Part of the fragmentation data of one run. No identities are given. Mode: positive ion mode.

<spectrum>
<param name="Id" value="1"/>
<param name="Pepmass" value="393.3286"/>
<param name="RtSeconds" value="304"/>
<mz>194.122 205.084 235.130 236.134 237.138 251.120 252.133 279.055 289.179 290.181 347.185 348.195</mz>
<RelativeIntensity>6 6 100 5 5 5 4 5 17 5 5 5</RelativeIntensity>
</spectrum>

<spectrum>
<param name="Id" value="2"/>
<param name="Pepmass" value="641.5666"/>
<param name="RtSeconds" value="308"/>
<mz>188.079 197.108 207.099 208.103 209.114 217.073 257.753 258.197 265.107 287.158 304.163 313.166 315.188 331.182 332.186 333.203 334.211 338.186 355.189 357.149 421.303 546.894</mz>
<RelativeIntensity>16 7 23 9 10 8 9 9 8 19 9 12 31 16 25 100 18 8 17 21 8 8</RelativeIntensity>
</spectrum>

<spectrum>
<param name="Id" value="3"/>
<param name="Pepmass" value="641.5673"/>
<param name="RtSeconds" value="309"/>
<mz>130.074 206.125 207.099 207.135 208.099 229.081 230.081 247.131 287.162 309.151 315.191 316.199 330.262 331.184 333.202 334.207 337.178 349.163 355.181 356.184 357.147 426.242</mz>
<RelativeIntensity>5 8 27 6 9 16 8 6 12 10 17 9 6 34 100 10 15 7 21 9 7 6</RelativeIntensity>
</spectrum>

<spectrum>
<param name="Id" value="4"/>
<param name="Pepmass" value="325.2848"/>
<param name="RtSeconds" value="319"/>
<mz>111.075 123.971 127.036 151.037 165.049 192.073 195.074 208.127 220.143 221.155 223.096 233.129 239.163 243.138 251.047 255.099 277.180 285.279 286.317 306.115 307.190 323.181</mz>
<RelativeIntensity>24 24 25 100 23 23 23 23 23 55 23 24 54 26 23 23 43 27 23 26 60 38</RelativeIntensity>
</spectrum>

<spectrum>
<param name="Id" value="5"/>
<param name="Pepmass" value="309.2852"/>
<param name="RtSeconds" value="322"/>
<mz>110.966 137.132 138.071 142.019 149.092 150.099 153.052 161.048 177.125 178.127 193.080 194.089 207.097 214.018 235.131 236.067 251.200 275.195 291.195 307.152 307.186 307.222</mz>
<RelativeIntensity>14 12 19 14 41 14 14 12 86 19 13 12 100 14 19 12 12 15 35 34 50 15</RelativeIntensity>
</spectrum>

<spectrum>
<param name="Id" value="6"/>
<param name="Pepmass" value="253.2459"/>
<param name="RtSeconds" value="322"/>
<mz>91.053 125.039 125.092 129.153 135.036 137.059 151.109 161.133 167.147 175.150 179.107 179.142 179.179 180.145 182.054 193.156 217.195 219.013 221.154 222.161 235.215 251.123</mz>
<RelativeIntensity>5 6 8 5 5 9 6 5 6 5 6 100 10 25 5 7 7 5 5 9 6 5</RelativeIntensity>
</spectrum>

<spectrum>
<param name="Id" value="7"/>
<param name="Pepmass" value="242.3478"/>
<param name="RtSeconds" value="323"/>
<mz>110.886 111.982 112.951 113.052 125.130 131.086 140.140 154.909 162.974 164.970 167.003 179.105 180.981 183.030 184.092 198.981 204.088 205.129 206.100 214.843 227.119 231.119</mz>
<RelativeIntensity>57 61 43 73 47 64 54 47 81 43 47 54 100 44 47 54 65 62 47 51 52 60</RelativeIntensity>
</spectrum>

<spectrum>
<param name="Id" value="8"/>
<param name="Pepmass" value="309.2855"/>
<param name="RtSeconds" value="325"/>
<mz>138.068 149.094 149.137 150.098 164.115 177.125 185.123 195.097 195.146 207.098 235.127 260.064 268.233 275.208 276.207 278.221 279.197 290.229 291.188 292.194 307.188 307.224</mz>
<RelativeIntensity>8 21 13 8 8 49 9 10 9 100 12 8 14 25 8 8 15 8 17 10 19 9</RelativeIntensity>
</spectrum>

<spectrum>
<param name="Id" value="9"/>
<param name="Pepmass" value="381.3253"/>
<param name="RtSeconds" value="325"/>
<mz>110.033 131.107 133.067 164.986 182.035 201.052 201.117 207.032 221.115 223.018 224.142 225.103 235.131 236.136 245.074 256.152 323.213 345.206 347.218 347.274 379.212 379.244</mz>
<RelativeIntensity>14 16 18 15 15 15 15 14 100 16 19 15 52 36 14 14 15 16 47 20 24 14</RelativeIntensity>
</spectrum>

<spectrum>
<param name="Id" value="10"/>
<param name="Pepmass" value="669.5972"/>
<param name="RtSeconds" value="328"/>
<mz>99.055 129.984 163.114 235.135 248.064 280.079 297.175 311.313 339.196 340.167 347.179 373.128 417.241 445.151 495.166 509.207 525.248 557.165 562.716 584.219 605.968 667.247</mz>
<RelativeIntensity>68 60 61 61 61 77 72 71 59 60 64 61 64 60 68 100 60 80 60 71 69 65</RelativeIntensity>
</spectrum>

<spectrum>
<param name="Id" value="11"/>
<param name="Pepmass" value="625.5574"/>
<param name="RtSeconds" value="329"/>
<mz>211.062 227.956 229.120 235.037 297.164 303.232 303.994 307.188 315.116 323.210 325.193 328.230 347.168 355.170 362.231 375.214 375.241 388.899 481.125 486.210 507.309 556.123</mz>
<RelativeIntensity>53 55 60 52 55 52 55 100 59 56 51 94 69 50 48 59 52 51 55 58 76 50</RelativeIntensity>
</spectrum>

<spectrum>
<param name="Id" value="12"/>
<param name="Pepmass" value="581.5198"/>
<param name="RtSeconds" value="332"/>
<mz>169.018 170.082 181.016 184.086 188.109 229.072 267.139 271.029 283.144 301.198 305.161 315.194 331.177 347.165 347.220 357.303 361.123 438.847 561.391 566.361 579.279 579.683</mz>
<RelativeIntensity>59 64 66 67 82 88 68 83 64 68 58 64 61 57 58 68 59 67 75 61 100 58</RelativeIntensity>
</spectrum>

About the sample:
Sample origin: Cyanobacteria
Acquired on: maXis
Preparation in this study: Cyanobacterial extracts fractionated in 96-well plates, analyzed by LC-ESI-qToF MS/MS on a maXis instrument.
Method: LC-ESI-qToF MS/MS, maXis
Study: Cyanobacteria
Repository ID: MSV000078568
